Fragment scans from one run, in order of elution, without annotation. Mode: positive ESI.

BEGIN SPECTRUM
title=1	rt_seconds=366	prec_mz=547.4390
          M/Z Abundance (%)
     115.0379            57
     117.9613            48
     190.9060            41
     194.8734            65
     217.1891            40
     295.2770            42
     379.0895            36
     405.3093           100
     480.3441            42
     497.4271            48
     509.4633            42
     533.4524            49
     545.3661            38
     545.4203            39
END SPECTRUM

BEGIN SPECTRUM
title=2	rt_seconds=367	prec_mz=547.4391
          M/Z Abundance (%)
     170.9964            47
     202.0288            39
     243.0245            38
     303.2319            61
     334.2761            40
     347.0920            43
     369.7993            38
     405.3211            61
     419.3908            55
     515.4470            66
     544.3959            37
     545.4141            61
     545.4985            60
     547.4343           100
END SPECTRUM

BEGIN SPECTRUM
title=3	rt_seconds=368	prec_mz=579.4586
          M/Z Abundance (%)
     109.1009            15
     123.0778             9
     139.1144            10
     178.1497             9
     389.3519             9
     405.3766            15
     421.3333             9
     421.3821             9
     450.3721            10
     537.3513             9
     559.4803            49
     561.4826            11
     577.4701            21
     579.4619           100
END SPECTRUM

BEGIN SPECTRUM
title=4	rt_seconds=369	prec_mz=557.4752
          M/Z Abundance (%)
      80.9470            91
     185.0128            69
     204.9149            70
     216.8865            65
     219.2090            94
     351.1934            89
     419.4272            67
     437.4356           100
     445.0186            69
     447.3979            74
     472.8634            72
     494.4748            70
     521.3505            91
     555.4371            78
END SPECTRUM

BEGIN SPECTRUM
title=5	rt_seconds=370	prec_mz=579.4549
          M/Z Abundance (%)
     200.0546             7
     245.2239             7
     405.3705             8
     419.3879             7
     437.1855             9
     559.4719            15
     560.4626             9
     560.9574             7
     561.4553             9
     561.4914            32
     563.4852             9
     576.4943             7
     577.4447            15
     579.4595           100
END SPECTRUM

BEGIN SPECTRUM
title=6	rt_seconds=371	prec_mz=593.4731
          M/Z Abundance (%)
     153.0591             9
     279.2368            16
     309.3253            21
     318.2180             9
     319.2246            13
     337.2365            56
     342.7854             9
     369.2687            11
     425.7559             9
     547.3294             8
     547.4628            11
     591.3874             9
     591.4626           100
     593.4770            48
END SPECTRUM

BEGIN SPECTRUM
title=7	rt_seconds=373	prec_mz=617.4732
          M/Z Abundance (%)
     145.0196            14
     257.1090            12
     331.9511            18
     337.1610            13
     337.2436            12
     339.1698            19
     339.2456            16
     341.2063            16
     477.9795            12
     540.0079            38
     615.3942            19
     615.5059            21
     615.5879            45
     617.4778           100
END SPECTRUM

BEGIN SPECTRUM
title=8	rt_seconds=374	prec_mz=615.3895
          M/Z Abundance (%)
      80.9474            89
     141.0713            75
     175.9875            63
     279.2095            62
     292.9305            69
     317.2082            94
     337.1692            62
     337.2333            86
     338.2427            72
     339.1863            78
     339.2458           100
     517.2891            71
     613.4136            66
     613.4373            74
END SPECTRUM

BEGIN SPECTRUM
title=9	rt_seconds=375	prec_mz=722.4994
          M/Z Abundance (%)
     196.8667             5
     384.7411             5
     386.7396             5
     457.1259             5
     551.3339             5
     552.3390             5
     581.4557             9
     607.3936             9
     663.4548            11
     664.4686            11
     685.2848             6
     685.4359           100
     686.4384            25
     719.4160             8
END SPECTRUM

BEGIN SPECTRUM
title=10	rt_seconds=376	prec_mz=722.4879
          M/Z Abundance (%)
     383.1288             5
     439.1998             6
     551.3289            10
     607.3943             6
     663.4479            12
     664.4475             8
     685.4366           100
     686.4424            44
     714.1389             5
END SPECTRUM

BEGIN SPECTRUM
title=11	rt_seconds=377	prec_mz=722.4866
          M/Z Abundance (%)
     384.7376             4
     495.2646             6
     551.3239             7
     552.3322             7
     581.4524             4
     607.3903            11
     663.4653            14
     664.4570             9
     685.4390           100
     686.4352            26
END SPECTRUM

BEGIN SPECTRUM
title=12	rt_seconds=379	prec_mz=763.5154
          M/Z Abundance (%)
     101.0707           100
     188.9076            11
     258.9804            16
     284.8137            11
     308.8170            11
     311.2985            16
     324.1317            13
     353.2629            13
     384.7328            11
     455.3297            13
     596.0648            11
     599.4594            14
     666.3305            15
     761.5004            21
END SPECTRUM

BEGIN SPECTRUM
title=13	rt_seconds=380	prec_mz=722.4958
          M/Z Abundance (%)
     551.3046             5
     607.3922             8
     608.3862             7
     663.4423            12
     664.4515             9
     665.4641             5
     685.4376           100
     686.4379            26
     719.5873             4
END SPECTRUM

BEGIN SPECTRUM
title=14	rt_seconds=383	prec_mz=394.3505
          M/Z Abundance (%)
      80.9492            12
      90.9780             7
     107.9672            28
     134.0986            13
     168.9227            14
     222.9772            13
     238.9934            14
     322.2596             7
     323.2655             7
     323.9581             7
     358.8158            10
     369.7275             9
     375.2123             9
     394.3470           100
END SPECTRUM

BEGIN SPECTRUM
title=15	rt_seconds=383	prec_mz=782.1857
          M/Z Abundance (%)
     184.0504            10
     218.9176            10
     284.8197            14
     298.0701            11
     302.0603            19
     339.2407            10
     358.0610            10
     444.7352            10
     453.7293            10
     579.4363            13
     618.4800            16
     619.4217            11
     762.7269            10
     782.1854           100
END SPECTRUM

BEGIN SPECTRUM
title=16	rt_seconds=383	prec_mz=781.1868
          M/Z Abundance (%)
     124.0893             5
     190.9043             4
     286.0084             3
     325.2245             4
     357.0645             5
     371.1073             8
     372.1071             6
     373.1017             5
     431.0859             8
     446.1097             4
     447.1352             4
     449.3016             3
     615.4783             4
     781.1872           100
END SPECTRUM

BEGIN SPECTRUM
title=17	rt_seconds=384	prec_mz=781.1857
          M/Z Abundance (%)
     184.0747             5
     223.0695             3
     341.0286             2
     355.0660             5
     357.0731             3
     359.0300             2
     361.0208             3
     372.1002             9
     373.0936             3
     374.0969             3
     445.1236             3
     447.1230             6
     615.4641             4
     781.1871           100
END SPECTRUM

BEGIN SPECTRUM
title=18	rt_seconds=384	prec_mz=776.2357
          M/Z Abundance (%)
      90.9784            26
     281.0539            23
     285.0164            25
     355.0661           100
     371.1050            98
     372.1024            49
     373.1081            53
     374.4000            26
     445.1245            37
     447.1199            40
     503.1110            31
     504.1158            32
     536.9862            24
     604.4738            25
END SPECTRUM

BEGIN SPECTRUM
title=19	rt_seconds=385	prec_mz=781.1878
          M/Z Abundance (%)
     124.0907             5
     284.8187            12
     297.0863             9
     299.0594             7
     356.0742             6
     357.0720            10
     371.1021             9
     372.0980            11
     431.0968             6
     432.0941             5
     610.6183             6
     617.4614             6
     617.5104             6
     781.1914           100
END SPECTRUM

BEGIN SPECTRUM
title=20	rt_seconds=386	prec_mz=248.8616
          M/Z Abundance (%)
      80.9483            16
     107.0593             6
     122.9619             8
     124.0870           100
     133.1025             8
     165.1131             8
     185.9777             7
     206.1428             7
     247.1686             6
END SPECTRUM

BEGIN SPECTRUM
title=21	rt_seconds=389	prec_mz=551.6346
          M/Z Abundance (%)
     142.9001             8
     165.9629             9
     174.9577             7
     185.1477            11
     236.9951             7
     282.2861             8
     298.3478            10
     300.8109             7
     315.1900             8
     334.7597             8
     381.2899            12
     498.4556            10
     549.5244            10
     551.6349           100
END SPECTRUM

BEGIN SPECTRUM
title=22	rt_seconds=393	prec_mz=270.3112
          M/Z Abundance (%)
     109.1058           100
     186.2157            51
END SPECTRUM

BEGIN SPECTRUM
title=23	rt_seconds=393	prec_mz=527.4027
          M/Z Abundance (%)
      80.9479             9
     184.8883            10
     190.9054           100
     191.0348            13
     191.9022            26
     196.8647            13
     229.0534            13
     303.8703            11
     371.8198            10
     410.8617            11
     435.7887            10
     442.8901            10
     524.5603            10
     524.6161            11
END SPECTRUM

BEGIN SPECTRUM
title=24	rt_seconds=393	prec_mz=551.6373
          M/Z Abundance (%)
     133.0884            15
     175.0378            16
     185.8903            14
     244.8654            12
     252.8818            16
     276.8914            13
     350.8145            13
     381.1041            13
     381.2970            13
     382.9023            15
     448.7391            19
     489.4849            11
     549.3965            17
     551.6319           100
END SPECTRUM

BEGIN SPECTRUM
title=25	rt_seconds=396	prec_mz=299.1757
          M/Z Abundance (%)
      80.9501           100
     162.9978            29
     184.8894            37
     242.8526            54
     253.1698            47
     254.1777            38
     255.1352            44
     297.2971            40
END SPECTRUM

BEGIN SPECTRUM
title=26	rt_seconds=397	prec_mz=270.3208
          M/Z Abundance (%)
      80.9486             6
     268.2322             9
     270.3184           100
END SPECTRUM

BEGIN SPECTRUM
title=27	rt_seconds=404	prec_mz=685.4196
          M/Z Abundance (%)
     224.8806            65
     300.7871           100
     301.0136            63
     318.2201            71
     351.8030            63
     439.0215            69
     446.8529            80
     577.7715            69
     612.5568            65
     623.2095            88
     641.7365            67
     660.4481            76
     663.5764            69
     670.0483            78
END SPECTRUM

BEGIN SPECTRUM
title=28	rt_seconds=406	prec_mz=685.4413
          M/Z Abundance (%)
     208.8993             5
     246.8385             4
     280.8992             4
     284.8074             6
     284.9094             4
     344.9051             4
     401.9575             4
     465.7433             4
     482.6957             3
     486.1137             4
     520.2733             5
     594.5424             5
     627.5897             4
     685.4375           100
END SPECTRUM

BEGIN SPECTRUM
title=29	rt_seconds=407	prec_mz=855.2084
          M/Z Abundance (%)
     242.2419             5
     268.8466             5
     337.1149             5
     355.0683            11
     356.0721            13
     371.1058             7
     372.1003             5
     373.1005             8
     429.0968             5
     446.1146             8
     447.1188            13
     851.2578             5
     852.2756             7
     855.2042           100
END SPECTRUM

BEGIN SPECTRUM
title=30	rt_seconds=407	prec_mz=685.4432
          M/Z Abundance (%)
     180.8723            58
     181.9538            78
     256.8341            57
     267.1223            58
     284.8130            87
     376.9885            53
     384.9874            58
     426.1301            63
     500.0623            57
     515.9858            52
     522.6470            62
     665.4569            53
     683.4577            98
     683.5569           100
END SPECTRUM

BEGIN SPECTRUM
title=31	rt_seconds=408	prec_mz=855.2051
          M/Z Abundance (%)
     158.9652            11
     200.8387             7
     225.0473             8
     355.0723            23
     356.0826             9
     357.0721            21
     359.0628             8
     361.0281             7
     371.0984             7
     373.0966            22
     431.0851             7
     445.1325             7
     852.2494             6
     855.2038           100
END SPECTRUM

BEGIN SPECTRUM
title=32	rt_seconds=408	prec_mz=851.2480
          M/Z Abundance (%)
     167.0547            16
     207.0254            17
     268.9934            18
     297.0804            21
     299.0630            30
     300.0705            23
     355.0733            69
     356.0806            30
     359.0261            19
     371.1025           100
     372.0994            25
     373.0995            23
     445.1237            31
     447.1157            20
END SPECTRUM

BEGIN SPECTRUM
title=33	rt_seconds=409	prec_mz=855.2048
          M/Z Abundance (%)
     167.0577             8
     200.9637             8
     355.0670            13
     356.0721            14
     357.0754            11
     371.1032            22
     372.1113             7
     373.0948             8
     397.7770             8
     429.0892            12
     445.1215             8
     519.2751            12
     685.4407             7
     855.2050           100
END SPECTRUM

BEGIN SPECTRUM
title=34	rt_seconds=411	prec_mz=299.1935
          M/Z Abundance (%)
     184.8907           100
     208.1386            47
     233.9036            89
     241.0501            58
     242.8502            53
     246.2281            49
     252.8766            64
END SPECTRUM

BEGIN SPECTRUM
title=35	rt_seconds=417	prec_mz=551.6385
          M/Z Abundance (%)
     140.9732             6
     156.9942             7
     196.1848             8
     241.0508             9
     252.9084             7
     298.3456             6
     383.1885             6
     385.1278            11
     402.2834             6
     423.2959            10
     497.2675            10
     548.4545             8
     549.2670             6
     551.6354           100
END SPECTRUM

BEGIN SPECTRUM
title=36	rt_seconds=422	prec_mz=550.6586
          M/Z Abundance (%)
      80.9470           100
     107.9654            22
     158.9702            27
     216.9257            84
     218.9273            24
     222.8721            29
     323.1646            33
     336.9001            22
     340.8354            24
     344.0738            24
     384.0733            27
     478.6780            31
     529.2906            23
     548.2200            24
END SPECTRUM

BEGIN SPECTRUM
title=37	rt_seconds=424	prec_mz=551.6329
          M/Z Abundance (%)
      80.9502             9
      90.9769             8
     142.9362             7
     175.0373             6
     191.9022             8
     206.8928             9
     216.9203            11
     267.1584             8
     298.3590            13
     313.3100             7
     330.9347             8
     386.7481             6
     437.1895             6
     551.6346           100
END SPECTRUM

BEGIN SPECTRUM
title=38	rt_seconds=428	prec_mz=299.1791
          M/Z Abundance (%)
      80.9408            56
     107.9695            65
     118.9755            98
     162.9755            63
     175.0366            60
     240.9217            38
     253.1841           100
     297.2480            71
END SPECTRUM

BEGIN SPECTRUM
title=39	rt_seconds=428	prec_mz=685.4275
          M/Z Abundance (%)
      85.0505             8
     158.9658             7
     226.9591            13
     275.0456            10
     294.9515            10
     352.1452             8
     399.1172            10
     400.7289             8
     437.0004             8
     515.9551            10
     534.8755             9
     597.2750             8
     682.6385             8
     685.4362           100
END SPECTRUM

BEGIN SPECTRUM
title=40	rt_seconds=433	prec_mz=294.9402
          M/Z Abundance (%)
      90.9766           100
     107.9679             7
     123.0414            11
     156.1049             7
     158.9649            89
     226.9540            23
     229.9592             9
     237.1076            21
     247.9782             6
     249.9673             7
     257.0896             7
     293.1392            15
     293.1670            11
     293.2193            12
END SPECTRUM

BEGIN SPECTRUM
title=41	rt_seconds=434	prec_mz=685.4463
          M/Z Abundance (%)
      94.0378            50
     158.9626            50
     190.9034           100
     216.9279            87
     243.9519            76
     326.8753            61
     358.7332            55
     379.8614            61
     381.1890            49
     421.9756            49
     488.8143            49
     495.0144            49
     519.7709            65
     683.4202            64
END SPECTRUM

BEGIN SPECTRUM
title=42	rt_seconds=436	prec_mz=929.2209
          M/Z Abundance (%)
     121.9519            10
     147.0658            13
     216.9246            18
     273.9385            11
     355.0774            25
     357.0735            22
     371.1083            26
     372.0981            20
     430.9199            11
     647.5605            13
     744.1003            11
     819.7797            11
     926.2945            20
     929.2201           100
END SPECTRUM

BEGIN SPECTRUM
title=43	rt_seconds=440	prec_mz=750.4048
          M/Z Abundance (%)
     243.9397             7
     420.7008             6
     425.2977             7
     489.1992             6
     538.6901             6
     693.3633             9
     695.3387            11
     696.3444             7
     709.2733             8
     709.3761           100
     710.3849            48
     711.3785            60
     712.3820             6
     713.3829             7
END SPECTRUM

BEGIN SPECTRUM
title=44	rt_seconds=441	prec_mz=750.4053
          M/Z Abundance (%)
      80.9501             5
     175.0318             5
     216.9242             6
     240.9704             5
     331.1454             7
     473.1493             5
     505.1947             5
     559.7894             6
     693.3420             5
     695.3344             9
     709.3808           100
     710.3853            58
     711.3735            60
     712.3852            12
END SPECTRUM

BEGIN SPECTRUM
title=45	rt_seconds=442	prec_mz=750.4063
          M/Z Abundance (%)
     226.9622             8
     271.0787             8
     277.0061             7
     299.0311            12
     449.1546            10
     521.2301             8
     693.3453            18
     694.3221             8
     695.3759            16
     696.3379            11
     709.3828           100
     710.3807            44
     711.3720            66
     712.3877            15
END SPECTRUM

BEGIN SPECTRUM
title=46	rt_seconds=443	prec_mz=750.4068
          M/Z Abundance (%)
     431.1196             8
     471.1479             8
     571.2429             7
     631.4341             5
     693.3474            10
     694.3500             5
     695.3353             9
     696.3478             6
     709.3810           100
     710.3817            67
     711.3232             9
     711.3816            57
     712.3797            25
     713.3841             8
END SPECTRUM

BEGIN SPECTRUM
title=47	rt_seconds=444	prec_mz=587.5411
          M/Z Abundance (%)
      80.9487            17
      82.9429             7
     158.9676             9
     196.8507             7
     216.9279            13
     253.1059             8
     254.8117             8
     292.8954            13
     299.1344            14
     299.1674             9
     433.1043             9
     469.7309             8
     585.4541            13
     587.5474           100
END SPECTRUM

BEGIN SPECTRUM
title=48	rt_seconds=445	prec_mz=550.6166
          M/Z Abundance (%)
     211.8837            38
     216.9270            40
     226.9545            39
     242.8493            49
     284.9734            43
     296.3143            37
     296.3464            39
     298.3453           100
     299.3474            35
     307.8905            35
     308.9062            45
     349.1069            40
     408.8876            35
     547.3461            35
END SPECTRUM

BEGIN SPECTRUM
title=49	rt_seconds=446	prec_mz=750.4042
          M/Z Abundance (%)
     216.9259            13
     226.9550             8
     232.0246             6
     343.2203             9
     521.2275             7
     632.4244             8
     693.3464            29
     694.3474            12
     695.3456            18
     709.3760           100
     710.3849            34
     711.3782            42
     712.3961            22
     713.4105             9
END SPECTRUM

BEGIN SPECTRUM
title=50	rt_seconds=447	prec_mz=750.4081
          M/Z Abundance (%)
     228.9569             5
     299.0246            10
     444.9350             6
     473.1713             7
     478.8666             5
     548.8242             6
     615.7303             5
     693.3475            32
     709.2579             7
     709.3813           100
     710.3834            34
     711.3815            51
     712.3799            12
     713.3849             7
END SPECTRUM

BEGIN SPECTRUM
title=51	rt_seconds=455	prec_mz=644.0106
          M/Z Abundance (%)
     136.9713             9
     158.9315            10
     220.8600            10
     319.8054            11
     321.8492            17
     343.7931             9
     388.7091             9
     399.7357            10
     519.7101            13
     529.1789            14
     531.7225            11
     552.1812            10
     627.5600            11
     644.0100           100
END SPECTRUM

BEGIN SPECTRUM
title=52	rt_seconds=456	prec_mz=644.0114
          M/Z Abundance (%)
     120.0692            62
     131.9342            62
     201.1035            70
     210.9675            60
     220.8480            74
     232.9400            82
     274.8275            64
     295.9060            84
     310.6945            64
     333.9479            96
     544.6075            82
     565.1968            62
     578.2833            66
     624.5161           100
END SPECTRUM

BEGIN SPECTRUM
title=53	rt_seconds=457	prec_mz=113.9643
          M/Z Abundance (%)
      90.9482            19
     113.9644           100
END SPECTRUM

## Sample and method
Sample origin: Homo sapiens
MS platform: maXis
Study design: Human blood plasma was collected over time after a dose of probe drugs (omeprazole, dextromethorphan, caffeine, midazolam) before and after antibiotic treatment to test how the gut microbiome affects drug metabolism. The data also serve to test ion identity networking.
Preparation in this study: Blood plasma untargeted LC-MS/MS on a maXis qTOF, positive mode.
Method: LC-MS/MS positive mode maXis
Treatment: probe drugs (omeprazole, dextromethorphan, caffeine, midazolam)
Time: 005 min after dosing
Clinical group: before antibiotics
Material: blood plasma
Data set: INN - Drug Metabolism Blood
